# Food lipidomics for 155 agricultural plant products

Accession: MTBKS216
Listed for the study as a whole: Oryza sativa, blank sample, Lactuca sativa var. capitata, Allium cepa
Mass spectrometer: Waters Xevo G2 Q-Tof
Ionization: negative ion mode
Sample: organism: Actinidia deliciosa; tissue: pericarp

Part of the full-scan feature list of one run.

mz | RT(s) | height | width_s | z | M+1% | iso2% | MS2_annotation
219.847 | 6 | 8.7e2 | 3 | - | - | - |
219.845 | 10 | 7.7e2 | 3 | - | - | - |
180.840 | 11 | 6.3e2 | 2 | - | - | - |
864.694 | 13 | 9.4e2 | 8 | 1 | 26 | - |
865.203 | 13 | 3.7e3 | 7 | 1 | 67 | - |
377.086 | 13 | 2.2e3 | 3 | - | - | - |
176.841 | 13 | 1.5e3 | 4 | - | - | - |
1153.266 | 13 | 1.1e3 | 5 | - | - | - |
1008.230 | 13 | 5.9e2 | 5 | - | - | - |
341.108 | 14 | 2.2e4 | 7 | 1 | 15 | - |
425.087 | 14 | 2.4e3 | 5 | - | - | - |
864.193 | 14 | 2.2e3 | 5 | - | - | - |
404.104 | 14 | 2.1e3 | 8 | - | - | - |
720.157 | 14 | 1.9e3 | 5 | - | - | - |
863.186 | 14 | 1.7e3 | 5 | - | - | - |
125.022 | 14 | 1.2e3 | 7 | - | - | - |
100.933 | 14 | 1.1e3 | 5 | - | - | - |
158.974 | 14 | 9.8e2 | 7 | - | - | - |
451.099 | 14 | 9.5e2 | 7 | - | - | - |
191.055 | 16 | 1.0e5 | 7 | 1 | 9 | 2 |
289.071 | 16 | 3.8e4 | 6 | 1 | 15 | - |
577.137 | 16 | 1.7e4 | 7 | 1 | 30 | - |
142.997 | 16 | 1.7e4 | 8 | - | - | - |
179.055 | 16 | 4.7e3 | 7 | - | - | - |
113.023 | 16 | 3.6e3 | 7 | - | - | - |
297.060 | 16 | 3.5e3 | 8 | - | - | - |
353.083 | 16 | 2.7e3 | 7 | - | - | - |
177.018 | 16 | 2.5e3 | 7 | - | - | - |
101.023 | 16 | 2.3e3 | 8 | - | - | - |
575.120 | 16 | 2.3e3 | 8 | 1 | 42 | - |
129.017 | 16 | 2.2e3 | 7 | - | - | - |
245.082 | 16 | 2.0e3 | 6 | - | - | - |
161.044 | 16 | 2.0e3 | 7 | - | - | - |
281.065 | 16 | 1.8e3 | 6 | - | - | - |
117.017 | 16 | 1.7e3 | 7 | - | - | - |
492.197 | 16 | 9.6e2 | 7 | - | - | - |
295.048 | 16 | 7.3e2 | 8 | - | - | - |
707.402 | 16 | 6.6e2 | 8 | - | - | - |
131.036 | 16 | 6.5e2 | 8 | - | - | - |
135.029 | 18 | 2.7e3 | 7 | - | - | - |
111.008 | 18 | 1.8e3 | 11 | 1 | 11 | - |
298.068 | 18 | 5.8e2 | 8 | - | - | - |
115.003 | 20 | 8.7e3 | 8 | 1 | 4 | - |
191.019 | 21 | 4.9e3 | 9 | - | - | - |
134.018 | 22 | 1.2e3 | 6 | - | - | - |
447.223 | 22 | 1.1e3 | 4 | - | - | - |
1055.507 | 23 | 1.3e3 | 11 | - | - | - |
519.330 | 24 | 8.4e2 | 10 | - | - | - |
547.328 | 25 | 1.3e3 | 8 | 1 | 57 | - |
146.938 | 25 | 8.0e2 | 3 | - | - | - |
102.949 | 25 | 5.9e2 | 3 | - | - | - |
517.317 | 25 | 4.0e3 | 10 | 1 | 32 | - |
111.010 | 28 | 8.8e2 | 4 | - | - | - |
275.020 | 28 | 5.8e2 | 5 | - | - | - |
503.338 | 29 | 5.0e3 | 10 | 1 | 36 | 8 |
111.008 | 30 | 1.5e3 | 11 | - | - | - |
191.054 | 30 | 6.0e2 | 3 | - | - | - |
501.320 | 33 | 8.8e2 | 11 | - | - | - |
320.712 | 35 | 5.8e2 | 3 | - | - | - |
176.844 | 36 | 1.3e3 | 20 | - | - | - |
109.041 | 37 | 7.2e2 | 10 | - | - | - |
331.948 | 37 | 1.9e3 | 4 | - | - | - |
191.019 | 38 | 3.2e3 | 44 | 1 | 12 | - |
389.950 | 38 | 6.1e2 | 4 | - | - | - |
180.839 | 39 | 9.4e2 | 2 | - | - | - |
487.307 | 42 | 1.9e3 | 9 | - | - | - |
488.309 | 43 | 7.2e2 | 2 | - | - | - |
499.307 | 43 | 3.3e3 | 9 | - | - | - |
501.318 | 43 | 9.1e2 | 6 | - | - | - |
500.309 | 44 | 1.3e3 | 9 | - | - | - |
529.317 | 45 | 1.2e3 | 9 | 1 | 23 | - |
531.333 | 47 | 9.8e2 | 10 | 1 | 37 | - |
503.341 | 47 | 7.0e2 | 3 | 1 | 51 | - |
331.944 | 49 | 8.7e2 | 5 | - | - | - |
501.323 | 52 | 5.0e3 | 9 | - | - | - |
503.335 | 52 | 1.2e3 | 6 | - | - | - |
485.328 | 53 | 4.9e3 | 9 | - | - | - |
486.330 | 55 | 1.7e3 | 8 | - | - | - |
502.327 | 55 | 1.9e3 | 7 | - | - | - |
178.842 | 55 | 1.7e3 | 27 | - | - | - |
176.843 | 58 | 1.3e3 | 14 | - | - | - |
111.011 | 61 | 7.0e2 | 3 | - | - | - |
489.355 | 61 | 7.9e2 | 5 | - | - | - |
487.343 | 62 | 8.5e3 | 8 | - | - | - |
533.350 | 63 | 6.7e2 | 8 | - | - | - |
488.345 | 64 | 2.8e3 | 9 | - | - | - |
100.932 | 66 | 9.2e2 | 7 | - | - | - |
177.910 | 67 | 6.0e2 | 2 | - | - | - |
100.934 | 67 | 5.9e2 | 7 | - | - | - |
279.909 | 70 | 6.6e2 | 2 | - | - | - |
178.840 | 71 | 1.7e3 | 2 | - | - | - |
109.040 | 72 | 7.6e2 | 3 | - | - | - |
633.374 | 76 | 1.0e3 | 5 | - | - | - |
311.166 | 76 | 6.7e2 | 3 | - | - | - |
487.344 | 78 | 1.5e3 | 5 | - | - | - |
100.934 | 79 | 6.3e2 | 7 | - | - | - |
180.840 | 80 | 9.9e2 | 8 | - | - | - |
111.007 | 81 | 6.5e2 | 2 | - | - | - |
176.846 | 82 | 1.1e3 | 1 | - | - | - |
474.267 | 85 | 7.4e2 | 4 | - | - | - |
111.009 | 86 | 9.9e2 | 5 | - | - | - |
633.384 | 86 | 9.3e2 | 2 | - | - | - |
474.260 | 87 | 8.3e2 | 3 | - | - | - |
633.373 | 87 | 7.7e2 | 2 | 1 | 47 | - |
111.010 | 89 | 7.2e2 | 3 | - | - | - |
633.389 | 91 | 7.4e2 | 2 | - | - | - |
180.841 | 91 | 7.4e2 | 9 | - | - | - |
100.933 | 92 | 6.8e2 | 7 | - | - | - |
469.333 | 92 | 6.5e2 | 6 | 1 | 42 | - |
325.190 | 93 | 8.0e2 | 4 | - | - | - |
176.844 | 95 | 1.3e3 | 13 | - | - | - |
180.843 | 95 | 8.6e2 | 3 | - | - | - |
666.064 | 96 | 6.2e2 | 3 | - | - | - |
100.935 | 96 | 8.1e2 | 6 | - | - | - |
749.419 | 96 | 6.8e2 | 2 | - | - | - |
133.011 | 97 | 1.1e3 | 2 | - | - | - |
471.350 | 98 | 6.8e2 | 2 | - | - | - |
100.935 | 100 | 7.3e2 | 2 | - | - | - |
517.358 | 102 | 5.8e2 | 4 | - | - | - |
476.284 | 103 | 8.0e2 | 1 | - | - | - |
471.348 | 103 | 5.7e3 | 6 | 1 | 40 | - |
517.348 | 104 | 6.7e2 | 2 | - | - | - |
476.279 | 104 | 9.7e2 | 3 | - | - | - |
111.009 | 105 | 9.4e2 | 2 | - | - | - |
180.839 | 105 | 8.7e2 | 16 | - | - | - |
158.974 | 106 | 5.9e2 | 4 | - | - | - |
339.200 | 107 | 7.0e2 | 4 | - | - | - |
133.010 | 107 | 8.2e2 | 4 | - | - | - |
485.284 | 109 | 7.0e3 | 4 | 1 | 41 | - |
100.935 | 109 | 9.7e2 | 5 | - | - | - |
322.714 | 110 | 6.0e2 | 5 | - | - | - |
178.842 | 112 | 1.9e3 | 56 | - | - | - |
176.844 | 114 | 1.2e3 | 13 | - | - | - |
471.346 | 115 | 1.3e3 | 2 | - | - | - |
452.277 | 116 | 9.6e2 | 2 | - | - | - |
433.331 | 117 | 1.0e3 | 2 | - | - | - |
115.006 | 118 | 6.3e2 | 3 | - | - | - |
133.014 | 119 | 1.2e3 | 3 | - | - | - |
109.040 | 119 | 6.4e2 | 1 | - | - | - |
158.976 | 119 | 5.9e2 | 1 | - | - | - |
513.357 | 121 | 2.1e3 | 3 | 1 | 35 | 9 |
469.330 | 121 | 6.7e2 | 3 | - | - | - |
221.839 | 123 | 7.3e2 | 1 | - | - | - |
133.016 | 123 | 7.0e2 | 2 | - | - | - |
109.038 | 124 | 6.0e2 | 3 | - | - | - |
511.343 | 124 | 1.5e3 | 4 | 1 | 50 | - |
133.014 | 125 | 1.0e3 | 10 | - | - | - |
529.355 | 126 | 1.5e3 | 3 | - | - | - |
618.386 | 127 | 3.4e3 | 7 | - | - | - |
158.976 | 128 | 8.1e2 | 2 | - | - | - |
619.390 | 128 | 1.2e3 | 4 | - | - | - |
617.383 | 129 | 6.3e3 | 7 | - | - | - |
619.384 | 130 | 1.1e3 | 3 | 1 | 21 | - |
551.354 | 130 | 6.2e2 | 3 | - | - | - |
610.371 | 130 | 1.1e4 | 5 | 1 | 36 | 9 |
513.358 | 130 | 2.0e3 | 3 | 1 | 36 | - |
111.009 | 130 | 1.2e3 | 3 | - | - | - |
627.360 | 132 | 6.4e2 | 6 | - | - | - |
176.843 | 135 | 1.1e3 | 14 | - | - | - |
115.003 | 135 | 5.9e2 | 5 | - | - | - |
180.838 | 136 | 1.0e3 | 6 | - | - | - |
100.929 | 136 | 1.0e3 | 1 | - | - | - |
180.841 | 136 | 7.2e2 | 3 | - | - | - |
610.378 | 138 | 1.1e3 | 3 | - | - | - |
158.974 | 140 | 6.6e2 | 3 | - | - | - |
455.353 | 142 | 8.2e3 | 3 | 1 | 29 | 9 |
176.843 | 143 | 1.1e3 | 6 | - | - | - |
180.839 | 143 | 9.0e2 | 7 | - | - | - |
158.975 | 143 | 7.0e2 | 8 | - | - | - |
100.933 | 144 | 1.5e3 | 8 | - | - | - |
277.216 | 144 | 6.4e2 | 3 | - | - | - |
133.013 | 149 | 9.4e2 | 4 | - | - | - |
180.839 | 149 | 9.3e2 | 5 | - | - | - |
513.358 | 150 | 2.1e3 | 3 | 1 | 48 | - |
133.016 | 152 | 6.0e2 | 3 | - | - | - |
577.377 | 152 | 9.5e2 | 3 | - | - | - |
111.008 | 152 | 6.9e2 | 2 | - | - | - |
601.391 | 155 | 1.4e3 | 3 | - | - | - |
158.974 | 155 | 7.6e2 | 2 | - | - | - |
176.840 | 156 | 1.0e3 | 3 | - | - | - |
133.013 | 156 | 8.3e2 | 1 | - | - | - |
219.844 | 157 | 6.0e2 | 3 | - | - | - |
158.974 | 158 | 7.4e2 | 12 | - | - | - |
453.338 | 158 | 2.2e3 | 2 | - | - | - |
178.843 | 160 | 1.3e3 | 7 | - | - | - |
133.013 | 162 | 7.7e2 | 9 | - | - | - |
176.842 | 165 | 1.1e3 | 7 | - | - | - |
847.498 | 168 | 1.0e3 | 3 | 1 | 43 | 19 |
180.840 | 169 | 7.2e2 | 7 | - | - | - |
158.977 | 171 | 7.5e2 | 2 | - | - | - |
176.843 | 171 | 8.8e2 | 5 | - | - | - |
133.013 | 172 | 8.8e2 | 8 | - | - | - |
111.009 | 172 | 6.7e2 | 4 | - | - | - |
255.236 | 174 | 6.8e2 | 3 | - | - | - |
605.408 | 177 | 4.6e3 | 4 | 1 | 47 | 27 |
176.843 | 177 | 1.1e3 | 12 | - | - | - |
497.364 | 178 | 1.7e5 | 4 | 1 | 36 | 7 |
995.736 | 178 | 1.0e4 | 3 | 1 | 83 | 35 |
543.369 | 178 | 6.7e3 | 3 | 1 | 31 | - |
1017.716 | 178 | 2.5e3 | 3 | 1 | 77 | - |
742.306 | 178 | 1.8e3 | 5 | 1 | 52 | - |
634.423 | 178 | 1.4e3 | 4 | - | - | - |
658.210 | 178 | 1.1e3 | 6 | 1 | 41 | - |
133.015 | 178 | 7.1e2 | 14 | - | - | - |
623.410 | 178 | 6.3e2 | 4 | - | - | - |
597.291 | 179 | 1.9e3 | 4 | - | - | - |
616.410 | 179 | 1.1e3 | 4 | 1 | 42 | - |
111.008 | 179 | 9.8e2 | 8 | - | - | - |
437.325 | 179 | 8.4e2 | 4 | - | - | - |
180.840 | 180 | 8.5e2 | 5 | - | - | - |
281.249 | 180 | 6.5e2 | 5 | - | - | - |
100.933 | 181 | 1.6e3 | 18 | - | - | - |
658.203 | 181 | 7.5e2 | 5 | 1 | 59 | - |
197.806 | 181 | 6.8e2 | 9 | - | - | - |
176.841 | 186 | 9.2e2 | 6 | - | - | - |
180.839 | 186 | 7.4e2 | 11 | - | - | - |
497.363 | 187 | 1.0e3 | 2 | - | - | - |
619.417 | 188 | 1.1e3 | 1 | - | - | - |
449.362 | 189 | 1.2e3 | 2 | 1 | 44 | - |
619.423 | 190 | 1.6e3 | 5 | 1 | 42 | 12 |
133.011 | 190 | 6.6e2 | 3 | - | - | - |
320.719 | 190 | 6.1e2 | 3 | - | - | - |
109.039 | 191 | 6.5e2 | 5 | - | - | - |
133.013 | 191 | 5.8e2 | 2 | - | - | - |
383.353 | 192 | 7.9e2 | 4 | 1 | 37 | - |
840.492 | 192 | 6.8e2 | 2 | - | - | - |
111.006 | 192 | 6.4e2 | 4 | - | - | - |
837.485 | 193 | 7.0e3 | 3 | 1 | 48 | - |
853.489 | 193 | 4.7e3 | 3 | 1 | 43 | - |
109.043 | 194 | 6.9e2 | 2 | - | - | - |
158.973 | 195 | 8.7e2 | 2 | - | - | - |
608.419 | 195 | 7.0e2 | 2 | - | - | - |
531.366 | 195 | 7.6e2 | 5 | 1 | 45 | - |
191.021 | 196 | 1.4e3 | 6 | 1 | 22 | - |
607.422 | 196 | 1.7e3 | 3 | - | - | - |
633.438 | 197 | 1.6e3 | 8 | 1 | 63 | - |
349.275 | 197 | 7.1e2 | 4 | - | - | - |
619.421 | 198 | 1.7e4 | 4 | 1 | 34 | 10 |
609.391 | 198 | 3.5e3 | 3 | 1 | 35 | - |
736.493 | 199 | 2.0e3 | 4 | 1 | 36 | - |
133.014 | 200 | 5.8e2 | 4 | - | - | - |
765.478 | 201 | 6.3e2 | 3 | - | - | - |
283.264 | 201 | 1.1e3 | 3 | - | - | - |
109.040 | 201 | 6.5e2 | 5 | - | - | - |
499.376 | 202 | 1.4e3 | 3 | 1 | 28 | - |
839.501 | 203 | 4.4e3 | 3 | 1 | 40 | 14 |
611.409 | 203 | 5.0e3 | 4 | 1 | 44 | 39 |
621.437 | 204 | 2.5e4 | 5 | 1 | 46 | 9 |
638.424 | 204 | 8.5e2 | 4 | 1 | 42 | - |
491.373 | 204 | 1.2e3 | 4 | - | - | - |
855.503 | 205 | 3.3e3 | 4 | 1 | 78 | - |
158.975 | 207 | 1.2e3 | 9 | - | - | - |
738.510 | 208 | 1.5e3 | 3 | - | - | - |
176.842 | 208 | 7.0e2 | 3 | - | - | - |
739.512 | 209 | 6.3e2 | 3 | - | - | - |
477.396 | 210 | 3.5e3 | 3 | 1 | 23 | - |
972.552 | 210 | 1.3e3 | 5 | 1 | 88 | 21 |
981.578 | 211 | 3.7e4 | 4 | 1 | 56 | 18 |
815.499 | 211 | 2.0e4 | 4 | 1 | 43 | 17 |
936.576 | 211 | 3.2e3 | 4 | 1 | 32 | - |
998.563 | 211 | 2.2e3 | 5 | 1 | 48 | - |
995.593 | 211 | 9.3e2 | 4 | 1 | 44 | - |
831.501 | 212 | 4.3e4 | 5 | 1 | 50 | 14 | PI 34:3, C43H77O13P [M-H]-
929.467 | 212 | 7.2e2 | 5 | - | - | - |
1095.563 | 212 | 6.6e2 | 4 | - | - | - |
841.512 | 213 | 6.1e3 | 4 | 1 | 43 | - |
857.518 | 215 | 4.6e3 | 4 | 1 | 56 | 23 |
559.404 | 215 | 9.4e2 | 8 | - | - | - |
822.530 | 216 | 1.6e4 | 6 | 1 | 51 | 15 | PC 36:6, C44H76NO8P [M+HCOO]-
355.321 | 216 | 1.2e3 | 4 | - | - | - |
791.493 | 216 | 8.8e2 | 5 | - | - | - |
1513.014 | 217 | 1.2e3 | 6 | - | - | - |
1470.971 | 217 | 1.1e3 | 4 | 1 | 55 | - |
762.503 | 217 | 1.0e3 | 5 | 1 | 59 | 19 |
475.380 | 217 | 8.8e2 | 6 | 1 | 32 | - |
756.484 | 217 | 7.6e2 | 7 | 1 | 48 | - |
734.477 | 218 | 2.6e4 | 5 | 1 | 48 | 14 | PE 36:6, C41H70NO8P [M-H]-
743.487 | 218 | 1.2e4 | 4 | 1 | 44 | 13 | PG 34:3, C40H73O10P [M-H]-
377.306 | 220 | 8.1e3 | 3 | 1 | 34 | 7 | C24H41O3-
765.514 | 220 | 1.9e3 | 4 | 1 | 57 | - |
793.541 | 220 | 9.6e2 | 3 | 1 | 57 | - |
845.518 | 221 | 2.1e3 | 5 | 1 | 49 | - |
817.514 | 221 | 1.7e3 | 5 | - | - | - |
819.518 | 221 | 5.9e2 | 5 | - | - | - |
937.588 | 222 | 7.5e2 | 4 | 1 | 93 | - |
833.518 | 222 | 2.0e4 | 4 | 1 | 48 | 12 | PI 34:2, C43H79O13P [M-H]-
984.595 | 222 | 3.2e3 | 4 | - | - | - |
1000.580 | 222 | 6.6e2 | 3 | - | - | - |
519.407 | 224 | 5.5e3 | 4 | 1 | 37 | 6 |
691.430 | 224 | 1.5e3 | 7 | 1 | 41 | - |
843.521 | 224 | 7.3e2 | 4 | - | - | - |
710.475 | 224 | 6.0e2 | 4 | 1 | 46 | - |
872.516 | 226 | 1.7e3 | 7 | - | - | - |
798.533 | 226 | 6.2e2 | 6 | - | - | - |
819.528 | 226 | 5.8e4 | 4 | 1 | 50 | 16 |
758.544 | 226 | 9.1e3 | 4 | 1 | 50 | - |
712.538 | 226 | 6.6e3 | 4 | - | - | - |
809.497 | 226 | 3.3e3 | 5 | 1 | 60 | - |
775.533 | 226 | 2.7e3 | 6 | - | - | - |
837.516 | 226 | 2.4e3 | 10 | - | - | - |
748.515 | 226 | 2.2e3 | 4 | - | - | - |
714.544 | 226 | 1.4e3 | 10 | - | - | - |
774.521 | 226 | 1.3e3 | 6 | - | - | - |
776.546 | 226 | 1.2e3 | 4 | - | - | - |
750.515 | 226 | 1.1e3 | 7 | - | - | - |
692.439 | 226 | 8.5e2 | 6 | - | - | - |
1600.060 | 226 | 6.0e2 | 4 | - | - | - |
1511.005 | 228 | 1.3e3 | 4 | - | - | - |
736.492 | 229 | 2.6e4 | 4 | 1 | 42 | 13 | PE 36:5, C41H72NO8P [M-H]-
824.545 | 229 | 1.1e4 | 8 | 1 | 56 | 18 | PC 36:5, C44H78NO8P [M+HCOO]-
745.508 | 229 | 2.1e3 | 8 | - | - | - |
794.518 | 229 | 1.1e3 | 6 | - | - | - |
505.427 | 231 | 1.4e4 | 4 | 1 | 32 | - |
859.534 | 231 | 1.1e4 | 6 | 1 | 52 | 11 | PI 36:3, C45H81O13P [M-H]-
959.596 | 232 | 1.0e4 | 5 | - | - | - |
961.602 | 232 | 1.6e3 | 6 | - | - | - |
391.319 | 232 | 1.2e3 | 5 | - | - | - |
950.575 | 232 | 6.9e2 | 5 | - | - | - |
796.529 | 234 | 5.8e2 | 7 | - | - | - |
178.841 | 234 | 2.2e3 | 9 | - | - | - |
835.534 | 234 | 2.2e3 | 4 | 1 | 48 | - |
191.019 | 234 | 1.8e3 | 31 | - | - | - |
176.845 | 234 | 1.6e3 | 5 | - | - | - |
180.840 | 234 | 1.0e3 | 29 | - | - | - |
985.612 | 235 | 1.9e4 | 5 | 1 | 55 | 19 |
1002.600 | 235 | 3.4e3 | 4 | 1 | 57 | 18 |
975.580 | 235 | 3.2e3 | 8 | 1 | 70 | 55 |
1100.596 | 235 | 8.8e2 | 2 | 1 | 38 | - |
1037.568 | 235 | 7.4e2 | 3 | - | - | - |
1024.621 | 235 | 6.7e2 | 4 | - | - | - |
999.627 | 235 | 6.2e2 | 4 | 1 | 48 | - |
939.607 | 235 | 3.3e3 | 4 | 1 | 51 | - |
1003.602 | 235 | 2.0e3 | 4 | 1 | 30 | - |
784.514 | 235 | 9.2e2 | 4 | 1 | 69 | 48 |
721.504 | 237 | 5.5e3 | 4 | 1 | 39 | 15 |
817.533 | 237 | 7.4e2 | 9 | - | - | - |
800.546 | 238 | 1.7e4 | 7 | 1 | 46 | 16 | PC 34:3, C42H78NO8P [M+HCOO]-
503.413 | 238 | 4.7e3 | 7 | 1 | 38 | - |
712.492 | 239 | 2.5e4 | 6 | 1 | 49 | 12 | PE 34:3, C39H72NO8P [M-H]-
821.542 | 239 | 3.9e3 | 4 | 1 | 56 | 21 |
811.519 | 239 | 9.0e2 | 4 | 1 | 46 | - |
1469.055 | 239 | 8.3e2 | 4 | - | - | - |
383.354 | 240 | 1.6e3 | 7 | - | - | - |
747.518 | 241 | 1.1e4 | 5 | 1 | 49 | 15 | PG 34:1, C40H77O10P [M-H]-
861.549 | 241 | 2.3e3 | 6 | - | - | - |
738.509 | 243 | 1.4e4 | 6 | 1 | 48 | - | PE 36:4, C41H74NO8P [M-H]-
407.389 | 243 | 2.5e3 | 6 | 1 | 24 | - |
451.381 | 243 | 2.0e3 | 4 | - | - | - |
740.526 | 243 | 1.7e3 | 10 | - | - | - |
961.624 | 243 | 1.4e3 | 7 | - | - | - |
405.337 | 244 | 7.5e4 | 5 | - | - | - | C26H45O3-
826.562 | 244 | 8.1e3 | 9 | 1 | 59 | 24 |
961.608 | 244 | 1.7e3 | 6 | 1 | 61 | - |
468.331 | 244 | 1.2e3 | 4 | - | - | - |
133.014 | 244 | 7.5e2 | 17 | - | - | - |
766.537 | 244 | 5.7e2 | 9 | - | - | - |
407.343 | 246 | 3.4e3 | 6 | - | - | - |
988.633 | 247 | 8.8e2 | 3 | - | - | - |
694.454 | 247 | 9.6e2 | 6 | - | - | - |
764.528 | 248 | 7.6e2 | 3 | - | - | - |
671.456 | 248 | 6.7e2 | 2 | - | - | - |
691.433 | 249 | 9.7e2 | 10 | - | - | - |
988.613 | 249 | 1.1e3 | 2 | - | - | - |
815.557 | 249 | 6.4e2 | 3 | - | - | - |
669.452 | 249 | 1.8e3 | 23 | 1 | 44 | - |
695.466 | 249 | 1.6e3 | 23 | 1 | 37 | - |
814.557 | 250 | 1.5e3 | 3 | - | - | - |
797.541 | 250 | 1.0e3 | 4 | - | - | - |
693.452 | 250 | 1.8e3 | 13 | - | - | - |
793.542 | 250 | 1.1e3 | 4 | - | - | - |
694.445 | 250 | 8.2e2 | 5 | - | - | - |
100.935 | 251 | 7.4e2 | 3 | - | - | - |
339.327 | 252 | 9.2e2 | 5 | - | - | - |
714.509 | 252 | 1.3e4 | 5 | 1 | 48 | 14 | PE 34:2, C39H74NO8P [M-H]-
987.628 | 252 | 3.6e3 | 4 | 1 | 55 | 21 |
977.600 | 252 | 7.1e2 | 4 | 1 | 45 | - |
823.561 | 253 | 8.2e3 | 4 | 1 | 51 | 16 |
802.562 | 253 | 7.0e3 | 9 | 1 | 47 | 18 |
533.458 | 253 | 5.3e3 | 4 | 1 | 43 | - |
840.550 | 253 | 2.2e3 | 4 | - | - | - |
814.545 | 253 | 1.5e3 | 7 | - | - | - |
1493.081 | 253 | 1.0e3 | 3 | 1 | 49 | - |
863.567 | 254 | 6.9e2 | 5 | 1 | 46 | - |
841.576 | 255 | 6.6e2 | 5 | - | - | - |
742.538 | 255 | 7.9e2 | 4 | - | - | - |
1013.656 | 256 | 5.9e2 | 4 | - | - | - |
742.527 | 256 | 8.8e2 | 3 | - | - | - |
812.545 | 257 | 4.9e3 | 6 | - | - | - |
419.352 | 258 | 5.1e3 | 4 | 1 | 31 | 8 |
813.545 | 258 | 2.5e3 | 8 | - | - | - |
176.841 | 258 | 1.1e3 | 1 | - | - | - |
829.575 | 258 | 2.1e3 | 4 | - | - | - |
749.531 | 258 | 7.5e2 | 3 | - | - | - |
963.625 | 259 | 1.5e3 | 3 | - | - | - |
180.838 | 259 | 1.0e3 | 4 | - | - | - |
191.019 | 259 | 1.9e3 | 11 | - | - | - |
670.456 | 259 | 6.8e2 | 3 | - | - | - |
473.361 | 259 | 6.1e2 | 4 | - | - | - |
830.581 | 260 | 9.8e2 | 7 | - | - | - |
531.442 | 260 | 2.0e3 | 7 | - | - | - |
